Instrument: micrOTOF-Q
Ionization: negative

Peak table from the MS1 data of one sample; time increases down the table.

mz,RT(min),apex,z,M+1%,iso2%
996.246,18.28,5.5e2,2,102,-
909.733,18.28,4.8e2,-,-,-
909.210,18.28,4.7e2,2,129,-
882.223,18.28,4.7e2,-,-,-
426.076,18.28,4.0e2,-,-,-
984.574,18.28,3.2e2,-,-,-
950.238,18.28,2.8e2,-,-,-
891.707,18.28,2.4e2,-,-,-
995.228,18.28,2.4e2,-,-,-
671.171,18.28,2.4e2,-,-,-
728.173,18.28,6.4e2,-,-,-
788.174,18.28,6.2e2,2,92,-
989.253,18.28,5.9e2,-,-,-
892.207,18.28,5.9e2,-,-,-
762.655,18.28,3.7e2,-,-,-
943.726,18.28,3.0e2,2,150,-
960.738,18.28,2.9e2,-,-,-
969.715,18.28,2.8e2,-,-,-
475.085,18.29,4.7e2,-,-,-
582.124,18.29,3.7e2,-,-,-
834.199,18.29,2.4e2,-,-,-
921.557,18.29,2.0e2,-,-,-
814.188,18.29,6.2e2,-,-,-
423.065,18.29,5.0e2,-,-,-
762.165,18.29,3.1e2,-,-,-
684.644,18.29,2.4e2,-,-,-
685.143,18.30,8.6e2,-,-,-
579.109,18.30,5.3e2,-,-,-
216.010,18.30,4.8e2,-,-,-
596.085,18.30,5.2e2,-,-,-
371.053,18.30,4.7e2,-,-,-
383.012,18.30,3.1e2,-,-,-
268.028,18.31,8.3e2,-,-,-
544.069,18.31,7.3e2,-,-,-
492.057,18.31,6.4e2,-,-,-
613.058,18.31,5.2e2,-,-,-
457.012,18.32,6.0e2,-,-,-
561.045,18.32,5.4e2,-,-,-
440.039,18.32,4.9e2,-,-,-
869.557,18.32,3.4e2,1,82,-
577.022,18.32,2.7e2,-,-,-
405.003,18.32,7.1e2,-,-,-
819.534,18.32,7.1e2,1,57,-
226.970,18.32,3.8e2,-,-,-
525.001,18.32,3.7e2,-,-,-
284.001,18.32,2.4e2,-,-,-
346.969,18.32,2.2e2,-,-,-
165.000,18.33,5.6e2,-,-,-
174.955,18.33,2.5e2,-,-,-
352.990,18.33,6.1e2,-,-,-
420.976,18.33,4.5e2,-,-,-
300.974,18.34,8.6e2,-,-,-
819.543,18.34,8.2e2,-,-,-
368.960,18.34,4.4e2,-,-,-
409.294,18.34,5.5e2,-,-,-
294.952,18.34,2.7e2,-,-,-
709.491,18.34,2.4e2,-,-,-
556.956,18.34,2.1e2,-,-,-
488.956,18.34,2.0e2,-,-,-
436.958,18.35,2.8e2,-,-,-
821.557,18.35,2.2e2,-,-,-
242.943,18.36,2.5e2,-,-,-
369.337,18.36,2.4e2,-,-,-
316.956,18.36,3.5e2,-,-,-
182.989,18.36,2.8e2,-,-,-
452.921,18.37,2.2e2,-,-,-
490.283,18.38,4.3e2,-,-,-
297.153,18.38,3.4e2,-,-,-
339.198,18.39,3.0e2,-,-,-
368.973,18.42,1.9e2,-,-,-
384.932,18.43,2.5e2,-,-,-
325.182,18.45,8.5e2,-,-,-
316.949,18.47,5.0e2,-,-,-
685.491,18.47,3.0e2,-,-,-
368.967,18.47,2.7e2,-,-,-
382.304,18.48,8.7e2,-,-,-
850.584,18.48,1.9e2,-,-,-
452.920,18.48,2.1e2,-,-,-
447.347,18.49,2.0e2,-,-,-
232.986,18.50,4.6e2,-,-,-
180.971,18.50,3.6e2,-,-,-
300.974,18.51,3.3e2,-,-,-
378.915,18.51,2.8e2,-,-,-
174.955,18.51,3.3e2,-,-,-
341.106,18.51,3.3e2,-,-,-
232.989,18.52,4.2e2,-,-,-
966.006,18.52,1.6e2,-,-,-
436.954,18.53,2.3e2,-,-,-
824.549,18.53,1.7e2,-,-,-
848.559,18.53,1.7e2,-,-,-
180.975,18.53,4.9e2,-,-,-
685.484,18.55,3.7e2,-,-,-
489.277,18.55,3.4e2,-,-,-
709.488,18.55,2.2e2,-,-,-
297.154,18.56,3.3e2,-,-,-
913.556,18.56,2.3e2,-,-,-
325.185,18.57,8.2e2,-,-,-
847.558,18.57,5.8e2,-,-,-
297.150,18.58,3.6e2,-,-,-
165.000,18.59,2.0e2,-,-,-
326.187,18.62,2.5e2,-,-,-
709.486,18.62,1.7e2,-,-,-
242.945,18.64,2.1e2,-,-,-
847.556,18.66,3.9e2,-,-,-
310.935,18.66,2.0e2,-,-,-
797.542,18.67,1.7e2,-,-,-
339.199,18.67,4.0e2,-,-,-
383.346,18.67,3.6e2,-,-,-
174.958,18.68,2.7e2,-,-,-
182.990,18.69,5.5e2,-,-,-
796.543,18.70,7.6e2,-,-,-
242.946,18.70,4.0e2,-,-,-
310.927,18.70,2.1e2,-,-,-
182.988,18.71,7.0e2,-,-,-
797.535,18.71,2.3e2,-,-,-
520.916,18.71,2.3e2,-,-,-
242.942,18.72,3.2e2,-,-,-
863.522,18.72,1.8e2,-,-,-
232.988,18.73,2.0e2,-,-,-
802.559,18.74,2.8e2,-,-,-
339.201,18.75,4.3e2,-,-,-
300.973,18.78,2.1e2,-,-,-
588.903,18.79,4.0e2,-,-,-
297.152,18.79,3.0e2,-,-,-
868.538,18.80,1.9e2,-,-,-
801.560,18.81,7.0e2,-,-,-
353.305,18.81,1.7e2,-,-,-
300.979,18.83,2.7e2,-,-,-
446.905,18.83,1.9e2,-,-,-
796.532,18.83,3.5e2,-,-,-
249.966,18.84,3.0e2,-,-,-
378.923,18.84,2.9e2,-,-,-
656.885,18.85,2.7e2,-,-,-
362.955,18.85,1.8e2,-,-,-
801.557,18.86,5.8e2,-,-,-
300.973,18.86,2.9e2,-,-,-
312.170,18.86,2.0e2,-,-,-
588.900,18.87,3.0e2,-,-,-
310.930,18.87,4.0e2,-,-,-
249.962,18.88,2.2e2,-,-,-
368.968,18.89,2.4e2,-,-,-
232.985,18.89,2.2e2,-,-,-
339.198,18.90,5.4e2,-,-,-
182.989,18.90,7.4e2,-,-,-
735.505,18.90,1.8e2,-,-,-
685.484,18.91,3.3e2,-,-,-
242.947,18.91,2.4e2,-,-,-
823.557,18.92,5.6e2,1,33,-
312.172,18.92,4.3e2,-,-,-
802.569,18.92,1.8e2,-,-,-
168.990,18.93,2.8e2,-,-,-
795.524,18.93,1.9e2,-,-,-
297.148,18.94,4.0e2,-,-,-
890.549,18.94,3.5e2,1,27,-
471.269,18.94,1.8e2,-,-,-
521.915,18.95,5.2e2,-,-,-
686.496,18.95,2.2e2,-,-,-
889.539,18.95,3.5e2,-,-,-
709.492,18.95,3.2e2,-,-,-
537.902,18.96,2.3e2,-,-,-
536.883,18.97,4.9e2,-,-,-
808.846,18.97,3.2e2,-,-,-
876.822,18.97,2.4e2,-,-,-
672.866,18.97,5.3e2,-,-,-
332.922,18.97,5.1e2,-,-,-
823.850,18.97,3.5e2,-,-,-
401.922,18.97,3.3e2,-,-,-
938.794,18.97,2.3e2,-,-,-
468.899,18.98,7.7e2,-,-,-
922.830,18.98,6.0e2,-,-,-
604.873,18.98,5.7e2,-,-,-
990.817,18.98,5.2e2,-,-,-
734.841,18.98,4.6e2,-,-,-
740.851,18.98,4.0e2,-,-,-
333.935,18.98,3.4e2,-,-,-
666.852,18.98,7.2e2,-,-,-
702.878,18.98,5.5e2,-,-,-
382.911,18.98,5.3e2,-,-,-
530.864,18.98,5.2e2,-,-,-
838.864,18.98,4.3e2,-,-,-
817.856,18.98,3.1e2,-,-,-
840.840,18.98,3.0e2,-,-,-
913.808,18.98,2.5e2,1,71,-
776.880,18.98,2.0e2,-,-,-
810.846,18.98,1.8e2,-,-,-
228.965,18.99,8.3e2,-,-,-
696.868,18.99,7.6e2,-,-,-
408.934,18.99,7.0e2,1,42,-
916.817,18.99,5.5e2,-,-,-
764.848,18.99,4.6e2,-,-,-
346.966,18.99,4.3e2,-,-,-
114.990,18.99,4.0e2,-,-,-
396.896,18.99,3.7e2,-,-,-
358.925,18.99,3.3e2,-,-,-
799.838,18.99,2.8e2,-,-,-
804.836,18.99,2.7e2,-,-,-
783.847,18.99,2.6e2,-,-,-
662.840,18.99,2.6e2,-,-,-
974.825,18.99,2.6e2,-,-,-
785.835,18.99,1.9e2,-,-,-
